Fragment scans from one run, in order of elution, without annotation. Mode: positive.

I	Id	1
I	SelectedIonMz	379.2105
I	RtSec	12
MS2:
149.023 [8.3], 154.932 [3.5]
172.944 [13.7], 196.943 [7.1]
214.954 [100.0], 232.964 [20.2]
256.965 [26.1], 257.000 [8.2]
258.941 [6.5], 258.962 [14.2]
274.972 [5.4], 275.009 [9.2]
276.977 [3.5], 318.999 [9.9]

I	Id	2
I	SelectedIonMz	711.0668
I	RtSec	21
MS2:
283.050 [24.2], 285.047 [31.9]
336.053 [49.7], 338.050 [100.0]
340.047 [35.2], 391.053 [45.9]
393.051 [24.0], 442.059 [19.1]
444.055 [82.3], 446.053 [52.7]
497.059 [74.5], 499.055 [81.6]
605.062 [29.2], 711.070 [30.6]

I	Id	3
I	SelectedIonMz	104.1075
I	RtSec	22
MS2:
58.065 [61.4], 59.073 [7.6]
60.080 [100.0]

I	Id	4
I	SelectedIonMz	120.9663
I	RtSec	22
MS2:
53.005 [3.4], 61.041 [57.0]
61.067 [73.8], 77.036 [4.1]
79.991 [32.6], 103.111 [1.6]
120.967 [100.0]

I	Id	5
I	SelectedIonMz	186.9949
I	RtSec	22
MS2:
104.993 [100.0], 112.896 [74.3]
186.996 [27.0]

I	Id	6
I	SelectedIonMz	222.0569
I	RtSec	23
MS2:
96.080 [6.1], 98.926 [16.2]
104.104 [8.9], 105.113 [8.3]
120.966 [100.0], 136.945 [7.3]
138.940 [51.5], 139.918 [11.9]
139.940 [60.7], 140.067 [13.8]
176.061 [3.3], 204.046 [28.9]
222.060 [25.7]

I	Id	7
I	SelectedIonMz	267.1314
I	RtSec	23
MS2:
81.035 [11.8], 96.921 [4.8]
98.982 [9.7], 104.102 [3.3]
114.891 [57.2], 116.888 [22.9]
123.081 [7.2], 150.977 [8.0]
166.954 [37.4], 168.949 [100.0]
206.984 [37.6], 249.027 [15.5]
250.075 [5.2], 250.107 [38.7]

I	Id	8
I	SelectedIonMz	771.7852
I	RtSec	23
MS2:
112.897 [26.9], 114.892 [25.1]
136.942 [31.1], 270.833 [20.2]
292.876 [100.0], 294.872 [45.7]
296.871 [21.1], 316.922 [63.2]
332.892 [18.7], 472.848 [26.7]
496.909 [27.4], 512.863 [18.5]
590.817 [44.8], 607.795 [45.4]

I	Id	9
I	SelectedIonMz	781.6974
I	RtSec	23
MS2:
136.939 [20.1], 218.942 [23.7]
234.921 [29.8], 292.874 [100.0]
294.871 [66.2], 308.860 [20.1]
316.924 [36.6], 332.900 [45.3]
488.822 [20.2], 489.841 [20.2]
572.860 [49.2], 588.798 [22.2]
601.652 [22.4], 628.791 [22.9]

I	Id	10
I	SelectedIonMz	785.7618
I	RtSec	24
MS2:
136.941 [23.2], 218.941 [17.0]
234.916 [34.9], 292.881 [31.9]
294.871 [19.6], 308.850 [26.3]
310.846 [20.7], 316.922 [17.8]
332.895 [35.9], 491.836 [16.6]
588.814 [18.1], 589.871 [19.2]
685.797 [18.4], 785.754 [100.0]

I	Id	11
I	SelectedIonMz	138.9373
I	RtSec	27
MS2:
79.057 [2.0], 83.052 [1.0]
88.943 [3.1], 90.953 [3.2]
94.932 [18.8], 95.064 [1.1]
96.068 [9.8], 102.864 [2.3]
138.941 [100.0]

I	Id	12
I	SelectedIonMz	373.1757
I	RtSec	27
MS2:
136.937 [2.0], 176.877 [3.1]
183.119 [3.1], 187.146 [2.2]
213.161 [2.1], 239.178 [2.5]
275.047 [4.1], 291.073 [2.7]
320.226 [3.2], 337.259 [3.6]
338.242 [3.3], 355.262 [24.4]
355.285 [2.7], 373.175 [100.0]

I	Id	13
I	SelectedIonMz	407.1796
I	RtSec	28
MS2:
94.931 [3.1], 112.896 [7.4]
136.976 [11.9], 180.966 [10.5]
210.873 [6.5], 308.850 [12.0]
309.144 [3.0], 347.092 [3.0]
347.227 [3.3], 353.243 [3.4]
371.259 [2.3], 389.271 [6.5]
390.189 [7.7], 407.181 [100.0]

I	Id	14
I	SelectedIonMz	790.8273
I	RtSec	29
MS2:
105.072 [6.5], 234.934 [3.9]
267.119 [9.0], 387.181 [100.0]
404.202 [43.2], 404.231 [3.4]
425.123 [5.2]

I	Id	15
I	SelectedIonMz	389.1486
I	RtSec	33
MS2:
105.071 [23.8], 106.074 [15.0]
107.077 [3.7], 121.065 [2.2]
122.067 [4.1], 136.940 [1.8]
266.106 [2.2], 269.139 [1.7]
307.139 [8.4], 336.193 [1.9]
354.216 [2.6], 371.268 [2.6]
372.314 [2.0], 389.148 [100.0]

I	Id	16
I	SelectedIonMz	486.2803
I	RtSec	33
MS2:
83.088 [1.4], 89.061 [3.0]
100.112 [14.1], 121.062 [2.3]
219.174 [1.6], 371.242 [6.6]
426.099 [9.8], 468.104 [1.1]
469.331 [4.6], 469.345 [2.3]
486.285 [100.0]

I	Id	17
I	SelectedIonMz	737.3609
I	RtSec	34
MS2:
323.102 [6.6], 323.170 [3.7]
351.194 [3.8], 351.224 [3.1]
425.138 [100.0], 425.168 [11.4]
437.193 [11.0], 453.167 [66.3]
454.177 [4.4], 455.169 [11.3]
633.134 [3.1], 737.361 [8.9]

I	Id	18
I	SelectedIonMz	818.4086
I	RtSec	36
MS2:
119.086 [11.5], 135.080 [2.8]
281.138 [5.8], 387.180 [23.9]
404.206 [14.4], 415.212 [100.0]
432.238 [50.9], 818.412 [20.8]

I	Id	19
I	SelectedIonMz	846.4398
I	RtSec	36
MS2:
119.086 [12.9], 135.081 [4.2]
281.139 [9.6], 295.118 [2.6]
397.201 [2.6], 415.211 [100.0]
432.238 [41.7], 846.441 [16.0]

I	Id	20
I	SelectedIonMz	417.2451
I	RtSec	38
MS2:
91.054 [2.2], 117.070 [2.2]
119.086 [100.0], 120.089 [62.0]
121.092 [18.7], 133.065 [2.2]
135.080 [5.5], 136.085 [3.7]
283.141 [2.3], 297.123 [2.1]
357.171 [2.9], 399.192 [2.1]

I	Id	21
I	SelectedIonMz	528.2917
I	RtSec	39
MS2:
119.085 [40.3], 133.087 [2.7]
135.080 [9.8], 147.062 [3.4]
281.142 [9.5], 283.174 [6.2]
283.195 [2.2], 327.199 [6.7]
415.211 [100.0], 453.169 [4.6]
454.156 [7.7], 493.370 [5.8]
511.386 [5.9], 528.294 [27.4]

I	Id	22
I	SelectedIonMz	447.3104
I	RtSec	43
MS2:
119.087 [6.3], 133.101 [4.6]
147.116 [3.7], 161.132 [6.0]
255.210 [26.1], 273.221 [57.2]
331.129 [5.8], 353.187 [5.3]
387.191 [6.1], 391.108 [16.6]
416.215 [4.5], 429.299 [6.6]
430.231 [24.0], 447.308 [100.0]

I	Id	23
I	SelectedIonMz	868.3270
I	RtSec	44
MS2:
453.166 [100.0], 454.171 [96.6]

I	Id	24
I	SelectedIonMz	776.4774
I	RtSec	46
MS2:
119.085 [8.4], 135.082 [2.1]
281.138 [5.8], 327.232 [2.8]
362.264 [2.5], 415.210 [100.0]
432.238 [23.5], 437.196 [2.2]
453.167 [6.8], 454.174 [11.9]
455.169 [18.9], 456.171 [19.8]
776.479 [2.9]

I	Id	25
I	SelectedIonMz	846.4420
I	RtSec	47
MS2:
119.086 [9.2], 135.081 [2.6]
281.138 [6.5], 415.211 [100.0]
432.238 [30.4], 846.441 [11.5]

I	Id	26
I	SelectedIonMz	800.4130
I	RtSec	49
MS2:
119.086 [9.8], 135.082 [2.4]
281.138 [6.2], 313.120 [11.5]
369.183 [54.0], 386.210 [26.1]
415.212 [100.0], 432.240 [30.1]
453.168 [4.7], 454.167 [2.8]
800.415 [21.4]

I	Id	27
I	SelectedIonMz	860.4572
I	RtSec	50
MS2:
119.086 [9.4], 133.100 [4.7]
135.080 [2.3], 281.137 [2.7]
295.118 [2.7], 415.211 [25.8]
429.227 [100.0], 432.233 [7.2]
445.244 [3.9], 446.252 [67.1]
453.170 [2.8], 454.171 [2.5]
800.409 [2.7], 860.465 [18.5]

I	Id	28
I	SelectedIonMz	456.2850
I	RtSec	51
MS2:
59.065 [12.3], 88.114 [86.8]
318.186 [4.9], 336.195 [7.5]
439.327 [38.5], 454.720 [11.6]
456.289 [100.0]

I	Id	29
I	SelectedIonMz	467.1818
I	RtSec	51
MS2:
181.025 [1.0], 338.035 [5.0]
393.070 [2.4], 393.087 [5.2]
394.090 [16.1], 405.176 [1.4]
407.266 [1.4], 450.159 [16.8]
450.196 [1.5], 450.220 [5.8]
467.183 [100.0]

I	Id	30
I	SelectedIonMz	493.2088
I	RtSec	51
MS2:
175.014 [10.0], 252.043 [11.3]
307.107 [8.3], 331.127 [11.2]
339.052 [10.5], 364.179 [16.3]
377.089 [19.3], 387.194 [19.2]
395.105 [26.3], 433.156 [12.8]
451.162 [100.0], 475.322 [8.3]
476.301 [8.3], 493.209 [78.7]

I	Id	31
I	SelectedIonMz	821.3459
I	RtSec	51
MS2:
407.138 [14.0], 407.181 [17.5]
437.192 [27.1], 453.166 [100.0]
821.344 [7.5]

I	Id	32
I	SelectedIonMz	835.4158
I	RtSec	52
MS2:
287.147 [3.1], 421.217 [100.0]
437.192 [16.4], 439.226 [3.2]
453.168 [3.5], 775.403 [2.0]
835.419 [54.0]

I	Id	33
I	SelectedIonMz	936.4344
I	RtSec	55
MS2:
119.086 [3.3], 281.139 [4.5]
393.086 [3.7], 415.210 [37.5]
432.236 [12.2], 449.147 [17.5]
505.216 [4.0], 522.236 [10.7]
614.193 [2.1], 616.174 [100.0]
936.422 [40.4]

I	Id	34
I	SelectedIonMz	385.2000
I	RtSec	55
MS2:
59.063 [4.4], 105.071 [3.1]
121.109 [2.9], 133.065 [100.0]
235.129 [3.8], 251.127 [48.4]
325.164 [9.2], 339.195 [2.8]
367.199 [2.9], 368.278 [4.6]

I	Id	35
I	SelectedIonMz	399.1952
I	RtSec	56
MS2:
83.050 [4.9], 119.086 [12.8]
129.067 [2.9], 175.016 [3.7]
199.072 [3.7], 227.047 [7.9]
235.150 [3.9], 283.107 [3.9]
287.066 [26.1], 299.154 [3.2]
338.966 [8.6], 343.130 [100.0]
381.321 [4.9], 399.193 [56.2]

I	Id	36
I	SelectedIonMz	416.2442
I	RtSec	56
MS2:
83.051 [3.2], 119.086 [38.2]
120.089 [15.3], 133.066 [5.2]
135.080 [3.8], 175.014 [2.2]
175.062 [2.6], 227.047 [6.5]
279.123 [2.4], 282.142 [3.6]
283.109 [3.9], 287.068 [16.8]
343.130 [82.1], 399.194 [100.0]

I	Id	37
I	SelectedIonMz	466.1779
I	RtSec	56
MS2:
59.064 [2.9], 163.013 [2.3]
337.023 [39.4], 350.098 [3.6]
393.086 [95.9], 449.147 [100.0]
466.174 [26.2]

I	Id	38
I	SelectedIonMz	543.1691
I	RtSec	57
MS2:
104.109 [5.2], 184.074 [41.3]
185.079 [9.9], 414.056 [6.2]
437.195 [4.7], 456.298 [1.9]
469.112 [5.9], 470.118 [19.5]
487.107 [43.5], 525.327 [11.4]
526.183 [25.2], 541.576 [1.7]
541.626 [2.1], 543.167 [100.0]

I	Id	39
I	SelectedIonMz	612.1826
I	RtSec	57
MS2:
117.013 [2.9], 230.249 [3.7]
539.094 [13.6], 552.132 [3.4]
552.162 [3.4], 565.156 [21.9]
595.160 [100.0], 612.175 [36.5]

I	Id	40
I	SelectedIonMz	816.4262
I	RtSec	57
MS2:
119.086 [31.5], 251.128 [53.3]
261.112 [36.5], 385.201 [66.4]
402.232 [35.1], 415.208 [100.0]
432.239 [57.5], 439.248 [73.4]
456.261 [19.1], 457.253 [36.4]
457.272 [20.2], 474.282 [67.5]
474.296 [23.5], 616.170 [23.4]

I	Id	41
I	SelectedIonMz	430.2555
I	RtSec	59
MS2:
88.076 [2.3], 88.113 [100.0]
115.073 [2.2], 119.084 [5.5]
120.090 [2.9], 133.065 [32.1]
151.076 [2.4], 251.127 [19.7]
263.127 [4.4], 279.121 [20.0]
395.181 [8.8], 413.195 [33.8]
413.323 [2.6], 430.254 [76.3]

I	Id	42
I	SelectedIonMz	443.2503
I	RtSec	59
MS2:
59.063 [39.6], 119.085 [8.3]
135.080 [2.4], 147.117 [4.5]
172.948 [5.0], 264.130 [3.4]
296.941 [2.2], 338.998 [2.3]
357.014 [2.5], 365.182 [26.5]
383.173 [4.1], 383.188 [8.2]
398.200 [4.7], 443.250 [100.0]

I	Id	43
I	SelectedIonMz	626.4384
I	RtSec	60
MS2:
212.239 [3.6], 230.248 [100.0]
240.236 [3.8], 258.249 [4.9]
297.251 [3.2], 313.142 [5.4]
559.148 [2.9], 566.184 [4.4]
566.256 [25.1], 566.277 [44.6]
566.307 [9.3], 573.458 [2.9]
591.452 [5.0], 626.446 [51.0]

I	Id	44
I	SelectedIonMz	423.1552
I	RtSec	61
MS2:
149.024 [1.4], 175.016 [1.1]
238.855 [1.7], 240.972 [1.2]
265.162 [0.9], 293.032 [1.9]
294.034 [2.6], 349.094 [1.4]
349.127 [1.4], 350.097 [11.0]
363.221 [2.5], 378.963 [1.5]
406.162 [19.3], 423.157 [100.0]

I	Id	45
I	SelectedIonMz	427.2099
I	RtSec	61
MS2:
59.064 [100.0], 83.052 [12.1]
88.118 [10.1], 119.084 [67.4]
133.085 [8.8], 147.078 [7.4]
283.171 [10.3], 293.146 [8.7]
329.116 [13.9], 367.153 [11.7]
395.188 [18.3], 409.271 [6.2]
410.311 [28.9], 410.332 [44.4]

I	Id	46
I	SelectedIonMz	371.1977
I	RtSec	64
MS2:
59.063 [100.0], 119.085 [6.7]
129.056 [5.3], 157.099 [9.6]
175.016 [16.5], 185.132 [22.8]
261.119 [2.8], 268.264 [26.9]
293.177 [4.5], 311.196 [5.2]
315.133 [26.6], 353.205 [5.5]
353.247 [15.4], 371.200 [69.6]

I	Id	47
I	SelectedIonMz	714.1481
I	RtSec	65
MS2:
235.128 [2.5], 274.269 [4.1]
537.119 [3.1], 557.144 [2.9]
610.140 [21.6], 616.189 [8.4]
654.126 [59.9], 654.177 [1.9]
672.139 [89.2], 678.387 [1.9]
690.129 [10.9], 714.153 [100.0]

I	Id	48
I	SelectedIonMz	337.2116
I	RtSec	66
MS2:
59.064 [17.5], 133.064 [6.4]
149.023 [2.6], 157.100 [4.2]
159.115 [6.8], 187.113 [3.7]
209.140 [3.4], 216.946 [6.3]
234.956 [5.4], 256.962 [3.8]
277.103 [2.6], 277.189 [2.6]
302.205 [2.7], 337.214 [100.0]

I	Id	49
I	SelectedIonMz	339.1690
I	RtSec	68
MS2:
98.976 [76.5], 129.073 [31.8]
147.083 [17.3], 158.996 [100.0]
159.035 [30.0], 177.006 [24.8]
219.020 [65.8], 219.052 [41.7]
227.044 [52.7], 233.156 [20.4]
237.028 [29.3], 256.962 [29.0]
279.074 [25.5], 283.111 [56.8]

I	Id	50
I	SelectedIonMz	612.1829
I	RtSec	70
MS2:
223.049 [5.9], 261.000 [2.3]
271.207 [5.5], 274.272 [4.2]
279.115 [18.5], 335.177 [10.2]
483.031 [3.6], 539.101 [30.0]
595.165 [100.0]

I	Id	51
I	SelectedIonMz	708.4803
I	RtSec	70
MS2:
177.122 [11.7], 184.071 [3.4]
648.146 [12.8], 648.182 [12.8]
648.214 [32.0], 648.327 [3.2]
708.490 [100.0]

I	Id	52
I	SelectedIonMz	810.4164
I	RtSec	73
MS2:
207.101 [2.2], 263.123 [7.7]
397.199 [100.0], 414.226 [2.9]
616.161 [2.1], 616.178 [8.5]
793.529 [6.3]

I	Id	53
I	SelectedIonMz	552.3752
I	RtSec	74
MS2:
104.108 [4.4], 184.071 [14.0]
274.275 [13.1], 343.191 [2.8]
344.197 [2.1], 456.184 [2.4]
476.315 [7.0], 492.268 [2.1]
493.273 [2.1], 494.321 [100.0]

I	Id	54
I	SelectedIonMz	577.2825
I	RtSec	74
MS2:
59.062 [100.0], 104.109 [53.2]
133.065 [18.5], 184.069 [10.9]
413.269 [65.3], 517.216 [54.8]
560.380 [95.0]

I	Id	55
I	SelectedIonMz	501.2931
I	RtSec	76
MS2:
59.062 [20.3], 184.071 [2.2]
442.246 [5.1], 466.229 [1.7]
501.293 [100.0]

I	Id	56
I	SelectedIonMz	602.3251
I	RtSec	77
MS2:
104.107 [2.4], 184.073 [11.0]
526.327 [4.7], 544.337 [100.0]
602.327 [19.2]

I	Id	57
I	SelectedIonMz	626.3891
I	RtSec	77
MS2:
104.108 [6.3], 184.074 [10.1]
550.331 [3.3], 558.287 [2.0]
568.336 [100.0], 626.384 [9.4]

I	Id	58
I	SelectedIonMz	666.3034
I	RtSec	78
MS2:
104.109 [5.9], 184.072 [35.2]
282.037 [2.1], 367.199 [15.5]
503.178 [11.9], 520.339 [38.2]
547.214 [8.6], 550.259 [16.1]
551.823 [2.6], 562.274 [2.9]
604.339 [3.7], 606.285 [43.9]
664.135 [2.1], 666.302 [100.0]

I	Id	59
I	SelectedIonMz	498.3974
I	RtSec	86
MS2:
86.097 [3.5], 125.000 [5.1]
184.073 [100.0], 185.077 [49.9]
186.078 [38.4], 327.203 [3.5]
480.336 [10.0], 481.375 [3.4]

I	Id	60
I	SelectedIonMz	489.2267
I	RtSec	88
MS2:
59.062 [27.1], 105.073 [23.3]
119.047 [2.6], 119.097 [5.2]
135.081 [9.2], 211.067 [6.9]
293.112 [8.1], 387.171 [3.1]
392.338 [12.5], 416.221 [22.6]
472.289 [10.3], 489.231 [100.0]

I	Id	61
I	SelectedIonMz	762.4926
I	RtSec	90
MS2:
104.109 [2.4], 184.071 [1.9]
419.192 [1.2], 431.186 [2.1]
478.256 [2.2], 482.739 [2.5]
496.345 [1.2], 515.314 [3.3]
518.322 [3.1], 534.291 [11.9]
658.266 [1.2], 726.441 [2.3]
744.452 [1.2], 762.496 [100.0]

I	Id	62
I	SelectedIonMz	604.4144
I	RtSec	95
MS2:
104.108 [4.1], 133.084 [2.1]
184.074 [7.3], 528.351 [3.7]
544.619 [3.8], 546.356 [100.0]
604.414 [8.9]

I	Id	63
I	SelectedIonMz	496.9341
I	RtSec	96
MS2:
86.098 [6.8], 104.108 [24.3]
125.000 [9.4], 166.063 [2.5]
184.074 [100.0], 185.076 [6.2]
258.109 [2.8], 313.273 [6.1]
478.329 [28.3], 479.332 [9.8]
494.753 [2.1]

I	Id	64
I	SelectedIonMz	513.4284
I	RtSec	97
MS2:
89.061 [20.0], 90.065 [4.1]
133.086 [32.4], 134.089 [10.7]
177.112 [15.7], 178.115 [7.7]
221.137 [3.8], 239.148 [3.2]
283.174 [3.9], 284.176 [2.4]
327.201 [86.0], 328.205 [100.0]
496.392 [35.2], 511.780 [2.1]

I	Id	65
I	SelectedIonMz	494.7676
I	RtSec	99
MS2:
86.095 [22.4], 104.106 [43.1]
184.077 [100.0], 229.002 [18.3]
256.094 [29.0], 476.323 [26.3]

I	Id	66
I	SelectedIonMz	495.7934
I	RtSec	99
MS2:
86.098 [4.8], 104.108 [20.7]
125.000 [6.8], 166.063 [2.2]
184.074 [100.0], 258.109 [2.8]
313.274 [7.5], 419.257 [2.5]
478.330 [42.3]

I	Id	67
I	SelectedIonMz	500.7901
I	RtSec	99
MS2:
87.099 [12.6], 104.111 [31.8]
105.110 [16.7], 127.006 [6.1]
184.074 [68.2], 185.076 [100.0]
186.080 [85.0], 187.084 [94.4]
482.347 [93.5], 497.352 [48.3]

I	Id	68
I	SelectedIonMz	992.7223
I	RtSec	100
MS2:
184.073 [12.7], 478.328 [8.3]
479.330 [8.2], 496.339 [100.0]
497.342 [96.2], 599.437 [6.3]
600.439 [9.4], 989.489 [10.2]

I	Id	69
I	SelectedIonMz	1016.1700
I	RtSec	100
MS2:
104.108 [1.3], 184.073 [1.5]
496.345 [5.5], 497.341 [1.3]
518.324 [5.1], 519.326 [2.0]
520.321 [1.4], 522.361 [1.5]
523.368 [1.2], 991.669 [2.0]
991.693 [1.9], 992.669 [3.8]
1013.655 [7.8], 1016.163 [100.0]

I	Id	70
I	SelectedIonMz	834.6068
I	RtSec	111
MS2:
133.083 [1.9], 177.110 [1.3]
502.754 [1.7], 504.347 [1.4]
522.344 [1.9], 522.366 [2.0]
528.354 [3.7], 529.367 [13.3]
530.364 [12.9], 541.818 [1.6]
635.388 [7.1], 803.022 [2.1]
817.580 [1.3], 834.611 [100.0]

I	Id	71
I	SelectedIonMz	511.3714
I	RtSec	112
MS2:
86.098 [2.7], 104.107 [6.9]
125.000 [4.3], 184.074 [100.0]
185.077 [28.0], 328.293 [2.7]
493.349 [18.2]

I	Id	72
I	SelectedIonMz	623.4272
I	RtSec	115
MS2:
184.073 [9.0], 343.194 [100.0]
361.195 [4.4], 522.358 [10.8]
561.298 [3.2]

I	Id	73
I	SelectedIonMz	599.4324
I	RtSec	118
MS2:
219.172 [7.9], 319.194 [100.0]
337.203 [22.4], 364.186 [3.4]
435.171 [5.9], 458.756 [4.6]
470.222 [3.9], 470.236 [3.9]
479.170 [4.7], 512.361 [20.0]
526.292 [9.2], 529.331 [7.6]
539.181 [4.1], 599.427 [67.8]

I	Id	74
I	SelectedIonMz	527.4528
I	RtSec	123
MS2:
89.061 [20.0], 90.064 [3.2]
133.086 [33.8], 134.089 [9.8]
177.112 [14.6], 178.115 [6.6]
221.137 [4.1], 239.148 [3.9]
283.174 [4.6], 327.201 [92.7]
328.205 [100.0], 454.127 [4.4]
510.186 [11.1], 510.408 [37.3]

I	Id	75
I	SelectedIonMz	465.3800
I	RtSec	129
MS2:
88.116 [3.5], 173.027 [6.7]
283.179 [4.4], 292.299 [7.9]
293.305 [41.6], 310.309 [4.1]
311.312 [19.4], 345.211 [100.0]
346.213 [3.0], 363.221 [10.2]
390.276 [4.9], 391.285 [8.9]
405.229 [7.2], 447.304 [29.3]

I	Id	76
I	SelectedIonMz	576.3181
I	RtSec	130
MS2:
88.113 [26.6], 119.085 [6.0]
133.064 [1.3], 184.075 [0.9]
237.160 [0.7], 263.129 [2.5]
397.208 [2.3], 411.181 [1.4]
433.158 [0.8], 516.186 [0.8]
520.327 [1.1], 531.274 [14.7]
574.498 [1.2], 576.322 [100.0]

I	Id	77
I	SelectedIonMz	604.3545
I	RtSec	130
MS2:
74.100 [14.0], 116.145 [3.3]
119.087 [4.3], 435.158 [3.3]
446.274 [6.5], 487.282 [5.3]
495.078 [5.9], 524.437 [3.6]
531.267 [6.1], 531.295 [6.1]
546.351 [6.8], 551.137 [5.0]
587.419 [3.9], 604.360 [100.0]

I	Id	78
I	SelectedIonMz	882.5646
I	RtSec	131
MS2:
195.123 [27.9], 352.323 [3.4]
377.326 [56.9], 394.351 [100.0]
533.277 [2.9], 822.568 [2.1]
864.567 [2.6], 882.559 [21.4]

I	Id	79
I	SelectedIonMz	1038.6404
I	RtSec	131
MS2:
119.087 [3.0], 398.205 [2.7]
508.375 [100.0], 531.270 [22.2]
532.277 [47.9], 533.280 [39.2]
548.297 [11.5], 549.302 [18.4]
550.306 [19.4], 1038.639 [13.8]

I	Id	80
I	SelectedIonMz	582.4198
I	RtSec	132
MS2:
184.074 [34.0], 506.360 [3.6]
524.370 [100.0], 582.421 [12.0]

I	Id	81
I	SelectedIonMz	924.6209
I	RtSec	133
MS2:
195.122 [25.5], 377.325 [49.9]
394.352 [100.0], 531.274 [4.3]
546.347 [13.8], 548.301 [2.2]
924.619 [17.3]

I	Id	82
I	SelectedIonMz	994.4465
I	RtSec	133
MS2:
377.090 [20.0], 433.153 [48.3]
451.168 [2.2], 489.215 [100.0]
506.241 [38.4], 865.296 [12.5]
921.353 [10.1], 977.423 [13.3]
994.445 [44.3]

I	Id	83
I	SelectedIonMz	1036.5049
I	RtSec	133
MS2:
119.086 [3.6], 397.201 [5.9]
411.179 [3.3], 524.369 [2.1]
531.273 [100.0], 547.268 [3.5]
548.298 [45.0], 1036.509 [33.0]

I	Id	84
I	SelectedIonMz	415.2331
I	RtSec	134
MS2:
295.194 [100.0], 313.205 [51.1]
331.218 [4.4], 355.214 [26.3]
373.228 [7.7]

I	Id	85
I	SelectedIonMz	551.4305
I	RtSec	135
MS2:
119.085 [15.5], 120.088 [10.9]
184.073 [19.0], 185.076 [6.9]
236.152 [4.9], 237.167 [5.1]
295.194 [88.3], 310.140 [4.6]
313.205 [47.8], 331.215 [6.0]
413.173 [4.7], 414.189 [4.9]
534.284 [100.0], 551.431 [89.9]

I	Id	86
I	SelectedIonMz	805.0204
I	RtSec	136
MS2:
104.110 [1.2], 240.100 [0.9]
341.302 [1.7], 488.281 [2.9]
506.283 [1.3], 524.361 [1.2]
543.343 [7.6], 543.848 [1.5]
546.354 [2.0], 547.353 [4.9]
548.358 [4.1], 642.291 [0.9]
802.473 [1.2], 805.024 [100.0]

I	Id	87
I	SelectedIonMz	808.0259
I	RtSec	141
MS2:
104.108 [6.7], 184.077 [2.3]
487.279 [25.4], 524.369 [9.9]
525.373 [2.4], 526.377 [2.6]
543.343 [3.8], 545.842 [3.4]
546.352 [100.0], 547.361 [6.1]
550.379 [3.4], 562.322 [6.6]
808.028 [82.6]

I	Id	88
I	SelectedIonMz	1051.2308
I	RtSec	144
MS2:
184.072 [19.7], 506.361 [11.9]
507.357 [6.2], 508.367 [7.4]
524.368 [99.1], 525.372 [100.0]
526.374 [77.4], 527.378 [41.4]
530.375 [8.2], 627.468 [7.6]
1047.730 [89.7], 1048.730 [44.4]
1049.725 [6.1], 1051.235 [25.1]

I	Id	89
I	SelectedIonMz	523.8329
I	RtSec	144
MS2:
86.098 [4.2], 104.108 [24.2]
125.000 [6.4], 184.074 [100.0]
258.110 [3.3], 341.305 [7.1]
447.286 [2.9], 506.360 [49.0]

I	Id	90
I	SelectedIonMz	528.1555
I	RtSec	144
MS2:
104.107 [30.6], 105.111 [13.8]
106.112 [9.2], 184.074 [100.0]
185.077 [39.7], 186.077 [82.2]
187.080 [23.0], 341.305 [9.8]
471.310 [10.9], 472.308 [20.2]
509.359 [8.7], 510.371 [45.4]
524.370 [55.5], 525.373 [58.3]

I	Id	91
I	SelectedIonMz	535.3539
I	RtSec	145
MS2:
104.108 [12.8], 184.073 [8.6]
341.305 [4.1], 365.208 [2.3]
447.284 [3.8], 449.252 [2.4]
487.278 [22.0], 490.308 [6.9]
505.816 [3.0], 506.358 [26.1]
508.314 [4.8], 524.371 [63.9]
526.341 [3.3], 535.355 [100.0]

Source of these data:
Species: Rattus norvegicus
Run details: material: plasma; genotype: low capacity runner; treatment: caloric restriction 40%; method: reversed phase LC-QTOF; feeding state: Fast; time: 52 weeks of diet
Project: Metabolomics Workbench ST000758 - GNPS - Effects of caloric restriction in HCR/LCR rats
